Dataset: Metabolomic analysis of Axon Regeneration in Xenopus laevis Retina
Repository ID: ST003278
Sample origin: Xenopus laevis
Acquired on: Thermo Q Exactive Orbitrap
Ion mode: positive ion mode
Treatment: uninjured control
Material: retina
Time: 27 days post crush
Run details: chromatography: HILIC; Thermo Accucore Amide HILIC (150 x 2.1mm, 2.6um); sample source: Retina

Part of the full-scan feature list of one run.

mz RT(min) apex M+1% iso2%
337.1454 14.39 3.6e5 20 -
313.1976 14.39 3.4e5 12 -
346.3094 14.39 3.1e5 24 -
277.1133 14.39 3.0e5 26 -
215.1249 14.39 3.0e5 10 -
118.1226 14.39 2.8e5 - -
130.1589 14.39 2.7e5 7 -
100.1123 14.39 2.7e5 - -
270.2783 14.39 2.5e5 15 -
597.3382 14.39 2.5e5 32 -
203.1749 14.39 2.5e5 13 -
261.1302 14.39 2.5e5 13 -
97.0763 14.39 2.5e5 - -
312.2888 14.39 2.4e5 20 -
576.4089 14.39 2.3e5 27 -
620.4351 14.39 2.2e5 32 -
331.2081 14.39 2.1e5 20 -
139.1227 14.39 2.1e5 15 -
196.2055 14.39 2.0e5 13 -
305.1562 14.39 2.0e5 13 -
115.1230 14.39 2.0e5 - -
116.1070 14.39 2.0e5 - -
153.1383 14.39 2.0e5 11 -
532.3829 14.39 2.0e5 29 -
121.0162 14.39 1.9e5 - -
255.1560 14.39 1.9e5 16 -
641.3644 14.39 1.9e5 40 -
141.1383 14.39 1.8e5 - -
553.3122 14.39 1.8e5 31 -
75.1003 14.41 7.1e5 - -
144.9818 14.41 4.0e5 4 47
95.0607 14.41 3.3e5 - -
113.1073 14.49 2.2e5 - -
105.0425 14.56 1.1e6 - -
102.0915 14.56 9.9e5 - -
79.9902 14.56 2.7e5 - -
87.0921 14.61 1.9e5 - -
79.9903 14.68 2.1e6 - -
296.2942 14.68 2.0e6 20 4
313.1978 14.68 1.9e6 16 -
360.3616 14.68 1.9e6 28 -
102.1280 14.68 1.8e6 6 9
118.1227 14.68 1.6e6 6 -
261.1304 14.68 1.6e6 6 -
139.1228 14.68 1.6e6 8 -
75.1004 14.68 1.6e6 - -
130.1590 14.68 1.6e6 10 -
255.1561 14.68 1.5e6 10 -
277.1135 14.68 1.5e6 15 -
97.0764 14.68 1.4e6 - -
305.1564 14.68 1.4e6 12 -
196.2057 14.68 1.2e6 11 -
331.2083 14.68 1.2e6 21 -
312.2890 14.68 1.2e6 21 -
153.1384 14.68 1.2e6 11 -
141.1384 14.68 1.1e6 - -
193.1333 14.68 1.1e6 13 -
346.3097 14.68 1.0e6 30 -
240.1801 14.68 1.0e6 12 -
203.1751 14.68 9.8e5 12 -
182.1901 14.68 9.1e5 - -
100.1124 14.68 8.8e5 - -
270.2786 14.68 8.5e5 20 -
226.9510 14.68 8.5e5 - -
116.1071 14.68 8.5e5 - -
118.0863 14.68 8.5e5 - -
173.0782 14.68 8.4e5 - -
389.1768 14.68 8.4e5 27 -
127.1230 14.68 8.3e5 - -
318.2785 14.68 8.2e5 21 22
576.4095 14.68 8.2e5 30 -
119.1180 14.68 8.1e5 - -
620.4356 14.68 8.0e5 34 -
597.3387 14.68 7.6e5 33 -
493.3126 14.68 7.5e5 30 -
126.1277 14.68 7.1e5 - -
280.2993 14.68 7.0e5 18 -
158.1537 14.68 6.8e5 - -
553.3126 14.68 6.7e5 27 -
391.1925 14.68 6.7e5 27 -
296.2426 14.68 6.7e5 - -
371.0915 14.68 6.7e5 24 -
349.1825 14.68 6.7e5 18 -
537.3387 14.68 6.6e5 35 -
532.3834 14.68 6.6e5 35 -
318.2915 14.68 6.4e5 21 54
250.2008 14.68 6.3e5 - -
308.2425 14.68 6.1e5 16 -
155.1442 14.68 6.1e5 - -
641.3649 14.68 6.0e5 56 -
664.4617 14.68 6.0e5 34 -
314.3046 14.68 5.9e5 - -
342.1011 14.68 5.9e5 16 -
222.1696 14.68 5.8e5 - -
254.2837 14.68 5.5e5 - -
425.2864 14.68 5.3e5 24 -
233.0782 14.68 5.3e5 - -
685.3911 14.68 5.3e5 25 -
114.1278 14.68 5.2e5 - -
172.1693 14.68 5.2e5 - -
387.0863 14.68 5.2e5 19 16
449.2864 14.68 5.1e5 26 -
95.0607 14.68 5.1e5 - -
302.2837 14.68 5.1e5 - -
212.1488 14.68 5.1e5 - -
581.3649 14.68 5.0e5 22 -
144.1381 14.68 4.9e5 - -
141.1020 14.68 4.9e5 - -
330.3148 14.68 4.9e5 33 -
123.0791 14.68 4.8e5 - -
365.1565 14.68 4.8e5 - -
300.2010 14.68 4.8e5 - -
388.2533 14.68 4.7e5 16 -
251.1849 14.68 4.6e5 - -
81.0453 14.68 4.6e5 - -
228.2682 14.68 4.5e5 - -
488.3572 14.68 4.5e5 30 -
509.2866 14.68 4.4e5 23 -
344.2271 14.68 4.3e5 - -
368.4242 14.68 4.3e5 20 -
202.1798 14.68 4.3e5 - -
393.2086 14.68 4.2e5 - -
350.1661 14.68 4.2e5 - -
321.1303 14.68 4.2e5 - -
341.2655 14.68 4.0e5 - -
348.3254 14.68 4.0e5 25 44
122.0965 14.68 3.9e5 - -
495.0895 14.68 3.9e5 34 -
268.2113 14.68 3.8e5 - -
116.1435 14.68 3.8e5 - -
200.2006 14.68 3.8e5 - -
708.4879 14.68 3.8e5 52 -
277.1043 14.68 3.8e5 - -
294.2785 14.68 3.6e5 - -
336.2737 14.68 3.6e5 - -
301.0746 14.68 3.5e5 - -
140.0680 14.68 3.5e5 - -
374.3409 14.68 3.5e5 - -
272.2942 14.68 3.4e5 - -
156.0419 14.68 3.4e5 - -
729.4171 14.68 3.4e5 42 -
214.2162 14.68 3.4e5 - -
271.1511 14.68 3.4e5 - -
186.1850 14.68 3.4e5 - -
117.1023 14.68 3.3e5 - -
210.1333 14.68 3.3e5 - -
228.2318 14.68 3.3e5 - -
375.1612 14.68 3.3e5 - -
625.3908 14.68 3.3e5 39 -
108.0810 14.68 3.2e5 - -
160.1330 14.68 3.2e5 - -
233.2009 14.68 3.1e5 - -
158.9639 14.68 3.1e5 - -
310.2733 14.68 3.1e5 - -
405.2602 14.68 3.0e5 - -
342.3359 14.68 3.0e5 - -
155.1541 14.68 3.0e5 - -
168.1129 14.68 3.0e5 - -
129.1386 14.68 2.9e5 - -
437.2349 14.68 2.9e5 - -
195.1224 14.68 2.9e5 - -
479.0946 14.68 2.8e5 33 -
409.1826 14.68 2.8e5 - -
405.0525 14.68 2.8e5 31 43
205.0791 14.68 2.8e5 - -
278.2322 14.68 2.7e5 - -
166.1071 14.68 2.7e5 - -
94.0655 14.68 2.7e5 - -
472.3624 14.68 2.6e5 - -
196.1442 14.68 2.6e5 - -
328.3203 14.68 2.6e5 - -
106.0865 14.68 2.6e5 - -
178.1224 14.68 2.6e5 - -
453.2087 14.68 2.6e5 - -
511.0844 14.68 2.5e5 - -
289.1405 14.68 2.5e5 - -
242.2473 14.68 2.5e5 - -
101.1077 14.68 2.4e5 - -
752.5144 14.68 2.4e5 53 -
380.2130 14.68 2.4e5 - -
128.1433 14.68 2.4e5 - -
327.2497 14.68 2.4e5 - -
294.9384 14.68 2.4e5 - -
226.0117 14.68 2.4e5 - -
74.0719 14.68 2.4e5 - -
183.1490 14.68 2.4e5 - -
432.2794 14.68 2.3e5 - -
326.3773 14.68 2.3e5 - -
328.2322 14.68 2.3e5 - -
773.4434 14.68 2.3e5 - -
245.1355 14.68 2.3e5 - -
174.1486 14.68 2.3e5 - -
322.1346 14.68 2.3e5 - -
169.1333 14.68 2.2e5 - -
90.0918 14.68 2.2e5 - -
444.3311 14.68 2.2e5 - -
150.1275 14.68 2.2e5 - -
157.1697 14.68 2.2e5 - -
227.1249 14.68 2.2e5 - -
669.4170 14.68 2.2e5 41 -
232.1151 14.68 2.2e5 - -
408.2443 14.68 2.1e5 - -
136.1120 14.68 2.1e5 - -
242.9250 14.68 2.1e5 - -
301.2844 14.68 2.1e5 - -
165.1384 14.68 2.1e5 - -
174.1850 14.68 2.1e5 - -
143.1177 14.68 2.1e5 - -
355.2810 14.68 2.1e5 - -
205.1908 14.68 2.0e5 - -
257.1354 14.68 2.0e5 - -
114.1045 14.68 2.0e5 - -
155.1176 14.68 2.0e5 - -
130.1226 14.68 2.0e5 - -
109.0762 14.68 2.0e5 - -
277.0771 14.68 2.0e5 - -
220.2056 14.68 1.9e5 - -
388.3930 14.68 1.9e5 - -
259.1510 14.68 1.9e5 - -
457.2761 14.68 1.9e5 - -
403.1925 14.68 1.9e5 - -
74.0981 14.68 1.9e5 - -
120.0808 14.68 1.8e5 - -
81.9883 14.68 1.8e5 - -
713.4430 14.68 1.8e5 - -
259.1147 14.68 1.8e5 - -
497.2347 14.68 1.8e5 - -
270.3149 14.68 1.8e5 - -
169.1697 14.68 1.8e5 - -
201.1094 14.68 1.8e5 - -
176.1431 14.68 1.8e5 - -
231.1199 14.68 1.8e5 - -
268.2631 14.68 1.8e5 - -
129.1022 14.68 1.7e5 - -
299.1824 14.68 1.7e5 - -
106.0653 14.68 1.7e5 - -
228.1955 14.68 1.7e5 - -
83.0609 14.79 1.1e6 - -
279.0928 14.86 2.5e6 20 -
282.3150 14.86 2.1e6 21 5
304.2993 14.86 2.0e6 21 -
256.2994 14.86 1.8e6 19 -
75.1004 14.86 1.7e6 - -
146.1174 14.86 1.7e6 6 5
102.1281 14.86 1.5e6 6 8
273.1667 14.86 1.5e6 14 -
300.3255 14.86 1.5e6 19 -
324.1505 14.86 1.5e6 17 -
87.1003 14.86 1.4e6 - -
132.1018 14.86 1.3e6 11 5
167.1541 14.86 1.1e6 7 -
125.1074 14.86 1.1e6 6 -
263.0884 14.86 1.1e6 19 -
217.1043 14.86 1.0e6 - -
95.0608 14.86 9.8e5 - -
353.1446 14.86 9.8e5 28 -
100.1125 14.86 8.9e5 - -
114.1108 14.86 7.7e5 - -
360.3617 14.86 7.4e5 26 -
296.2942 14.86 7.2e5 21 -
118.1228 14.86 6.0e5 - -
277.1136 14.86 5.5e5 17 -
313.1978 14.86 5.4e5 - -
337.1457 14.86 5.3e5 16 -
103.0951 14.86 5.2e5 9 -
130.1590 14.86 5.1e5 - -
139.1228 14.86 4.9e5 12 -
261.1304 14.86 4.4e5 - -
89.1159 14.86 4.3e5 - -
597.3389 14.86 4.3e5 37 -
312.2891 14.86 4.3e5 19 -
331.2084 14.86 4.3e5 21 -
153.1384 14.86 4.1e5 - -
305.1564 14.86 3.9e5 17 -
346.3097 14.86 3.9e5 26 -
641.3650 14.86 3.8e5 28 -
141.1384 14.86 3.7e5 - -
116.1071 14.86 3.5e5 10 -
553.3128 14.86 3.5e5 30 -
94.0656 14.86 3.4e5 - -
81.0453 14.86 3.3e5 - -
620.4358 14.86 3.3e5 37 -
123.0792 14.86 3.1e5 - -
270.2786 14.86 3.1e5 14 -
685.3912 14.86 3.0e5 51 -
114.1279 14.86 3.0e5 - -
532.3833 14.86 2.9e5 33 -
576.4096 14.86 2.9e5 36 -
119.1180 14.86 2.8e5 - -
318.2785 14.86 2.8e5 22 -
371.0916 14.86 2.7e5 - -
203.1751 14.86 2.7e5 - -
74.0719 14.86 2.6e5 - -
314.3047 14.86 2.6e5 24 -
101.1077 14.86 2.6e5 - -
126.1277 14.86 2.6e5 - -
255.1562 14.86 2.5e5 - -
127.1230 14.86 2.5e5 - -
106.0459 14.86 2.5e5 - -
318.2916 14.86 2.5e5 28 50
537.3389 14.86 2.4e5 - -
158.1537 14.86 2.3e5 - -
330.3149 14.86 2.3e5 27 -
155.1443 14.86 2.3e5 - -
280.2994 14.86 2.2e5 - -
493.3125 14.86 2.2e5 - -
664.4617 14.86 2.2e5 28 -
349.1825 14.86 2.1e5 - -
108.0810 14.86 2.1e5 - -
254.2837 14.86 2.1e5 - -
581.3648 14.86 2.0e5 32 -
488.3572 14.86 1.9e5 - -
302.2837 14.86 1.9e5 - -
729.4172 14.86 1.9e5 - -
509.2865 14.86 1.9e5 - -
389.1769 14.86 1.9e5 - -
226.9511 14.86 1.9e5 - -
625.3912 14.86 1.8e5 - -
387.0863 14.86 1.8e5 - -
172.1693 14.86 1.8e5 - -
87.0921 14.86 1.8e5 - -
409.1827 14.86 1.7e5 - -
102.0921 14.95 2.2e5 - -
111.0918 14.98 1.3e6 6 -
97.0764 14.98 6.1e5 - -
102.1280 14.98 5.4e5 9 7
146.1173 14.98 5.3e5 - -
87.1003 14.98 4.5e5 - -
95.0608 14.98 2.9e5 - -
100.1124 14.98 2.9e5 - -
104.1054 14.98 2.6e5 - -
277.1135 14.98 1.8e5 - -
104.1087 14.98 1.8e5 - -
